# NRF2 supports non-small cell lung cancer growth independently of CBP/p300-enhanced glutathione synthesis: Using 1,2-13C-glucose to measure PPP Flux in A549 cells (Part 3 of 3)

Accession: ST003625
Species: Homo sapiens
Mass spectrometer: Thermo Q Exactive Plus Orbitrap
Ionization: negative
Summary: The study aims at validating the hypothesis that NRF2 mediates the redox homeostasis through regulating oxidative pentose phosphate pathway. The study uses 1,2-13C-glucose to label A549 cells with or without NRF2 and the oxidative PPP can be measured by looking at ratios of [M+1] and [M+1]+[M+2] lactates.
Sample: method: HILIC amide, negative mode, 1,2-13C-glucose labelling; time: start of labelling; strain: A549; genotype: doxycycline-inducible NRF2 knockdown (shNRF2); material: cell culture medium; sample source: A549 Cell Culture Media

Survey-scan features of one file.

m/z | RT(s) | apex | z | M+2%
83.024 | 264 | 7.4e5 | - | -
149.944 | 264 | 2.5e5 | - | -
125.899 | 264 | 2.2e5 | - | -
248.986 | 264 | 1.8e5 | - | -
216.997 | 264 | 1.2e5 | - | -
100.003 | 264 | 1.1e5 | - | -
248.848 | 264 | 1.4e5 | - | -
284.268 | 264 | 1.2e5 | - | -
148.905 | 264 | 1.2e5 | - | -
119.946 | 264 | 1.1e5 | - | -
101.980 | 264 | 3.6e5 | - | -
163.519 | 265 | 1.4e5 | - | -
421.074 | 265 | 1.2e5 | - | -
297.280 | 265 | 8.8e4 | - | -
212.979 | 265 | 1.1e6 | - | -
116.933 | 265 | 3.7e5 | - | -
117.018 | 265 | 2.7e5 | - | -
216.004 | 265 | 1.3e5 | - | -
410.049 | 265 | 1.2e5 | - | -
381.882 | 265 | 1.0e5 | - | -
374.545 | 265 | 9.1e4 | - | -
175.002 | 265 | 1.1e6 | - | -
125.899 | 265 | 2.3e5 | - | -
126.055 | 265 | 7.9e4 | - | -
205.012 | 266 | 1.0e6 | 2 | -
123.901 | 266 | 8.4e5 | - | -
143.020 | 266 | 4.9e5 | - | -
153.007 | 266 | 4.7e5 | - | -
96.975 | 266 | 2.5e5 | - | -
121.022 | 266 | 9.4e4 | - | -
184.052 | 266 | 8.0e4 | - | -
469.160 | 266 | 7.6e4 | - | -
115.039 | 266 | 5.9e5 | - | -
248.986 | 266 | 1.5e5 | - | -
372.062 | 266 | 1.3e5 | - | -
137.035 | 266 | 8.8e4 | - | -
351.012 | 266 | 1.1e6 | 1 | -
175.503 | 266 | 2.4e5 | - | -
286.044 | 266 | 1.4e5 | - | -
171.873 | 266 | 1.2e5 | - | -
424.583 | 266 | 9.7e4 | - | -
269.212 | 266 | 7.7e4 | - | -
417.073 | 266 | 4.6e5 | - | -
125.899 | 266 | 2.6e5 | - | -
169.992 | 266 | 1.0e5 | - | -
114.018 | 266 | 9.5e4 | - | -
241.050 | 267 | 4.2e5 | 1 | -
135.970 | 267 | 4.0e5 | - | -
132.922 | 267 | 3.9e5 | - | -
167.877 | 267 | 3.0e5 | - | -
364.057 | 267 | 1.4e5 | - | -
158.988 | 267 | 1.1e5 | - | -
378.720 | 267 | 9.8e4 | - | -
61.032 | 267 | 7.7e4 | - | -
117.927 | 267 | 8.7e5 | - | -
364.070 | 267 | 2.2e5 | - | -
248.963 | 267 | 1.5e5 | - | -
284.056 | 267 | 1.5e5 | - | -
197.060 | 267 | 1.4e5 | - | -
371.727 | 267 | 1.2e5 | - | -
183.138 | 267 | 8.8e4 | - | -
82.258 | 267 | 7.5e4 | - | -
62.243 | 267 | 7.2e4 | - | -
392.908 | 267 | 7.1e4 | - | -
285.040 | 267 | 7.1e5 | - | -
116.933 | 267 | 3.9e5 | - | -
206.500 | 267 | 2.2e5 | - | -
219.007 | 267 | 1.7e5 | - | -
212.995 | 267 | 1.4e5 | - | -
192.990 | 267 | 1.2e5 | - | -
169.874 | 267 | 9.2e4 | - | -
158.993 | 267 | 8.2e4 | - | -
92.024 | 267 | 7.7e4 | - | -
458.121 | 267 | 7.3e4 | - | -
94.979 | 267 | 8.9e5 | 1 | -
371.058 | 267 | 3.2e5 | - | -
121.024 | 267 | 1.1e5 | - | -
169.877 | 268 | 2.8e5 | - | -
363.554 | 268 | 2.7e5 | - | -
343.046 | 268 | 1.2e5 | - | -
297.244 | 268 | 7.4e4 | - | -
399.126 | 268 | 7.2e4 | - | -
424.081 | 268 | 1.4e5 | - | -
378.386 | 268 | 1.3e5 | - | -
126.904 | 268 | 1.2e5 | - | -
164.079 | 268 | 1.0e5 | - | -
557.091 | 268 | 9.9e4 | - | -
386.544 | 268 | 9.8e4 | - | -
105.018 | 268 | 7.5e4 | - | -
207.001 | 268 | 7.1e4 | - | -
133.923 | 268 | 7.9e4 | - | -
730.132 | 269 | 1.4e5 | - | -
376.556 | 269 | 1.4e5 | - | -
330.051 | 269 | 1.1e5 | - | -
156.981 | 269 | 1.1e5 | - | -
383.881 | 269 | 9.7e4 | - | -
197.048 | 269 | 8.3e4 | - | -
329.225 | 269 | 8.0e4 | - | -
88.987 | 269 | 2.7e5 | - | -
310.036 | 269 | 2.5e5 | - | -
